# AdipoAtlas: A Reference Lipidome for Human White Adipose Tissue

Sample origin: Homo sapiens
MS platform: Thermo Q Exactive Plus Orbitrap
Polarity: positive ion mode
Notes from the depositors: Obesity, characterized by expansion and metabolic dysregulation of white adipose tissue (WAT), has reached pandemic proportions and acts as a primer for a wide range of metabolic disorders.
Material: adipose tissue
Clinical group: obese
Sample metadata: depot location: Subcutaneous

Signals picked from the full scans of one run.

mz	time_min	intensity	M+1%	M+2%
301.266	1.33	1.4e6	-	-
215.089	1.33	6.7e5	-	-
251.201	1.34	1.5e6	16	-
246.170	1.36	1.3e6	-	-
204.125	1.36	7.4e5	-	-
878.604	1.37	3.2e6	48	12
942.694	1.37	3.1e6	59	23
548.328	1.37	1.8e6	22	-
962.626	1.37	1.7e6	49	-
906.636	1.37	1.0e6	45	-
986.721	1.37	1.0e6	68	25
918.694	1.37	7.5e5	-	-
737.014	1.37	6.2e5	-	-
544.304	1.37	5.7e5	-	-
990.657	1.37	5.5e5	-	-
561.331	1.37	5.3e5	-	-
854.584	1.37	5.0e5	-	-
409.183	1.39	3.9e6	16	-
372.259	1.39	2.0e6	-	-
278.190	1.39	2.0e6	-	-
274.274	1.39	1.6e6	15	-
305.157	1.39	1.5e6	-	-
416.285	1.39	1.3e6	-	-
243.120	1.39	1.1e6	-	-
416.228	1.39	9.6e5	-	-
493.205	1.39	8.3e5	-	-
330.212	1.39	8.2e5	-	-
820.600	1.39	7.2e5	-	-
500.307	1.39	6.5e5	-	-
522.260	1.39	6.0e5	-	-
426.324	1.39	5.4e5	53	-
864.626	1.39	5.2e5	-	-
715.001	1.39	4.9e5	-	-
462.335	1.40	2.0e6	53	-
238.165	1.40	1.4e6	-	-
526.861	1.40	1.2e6	-	-
722.497	1.40	1.1e6	-	-
540.374	1.40	9.0e5	57	-
736.513	1.40	7.6e5	44	-
212.165	1.40	7.0e5	-	-
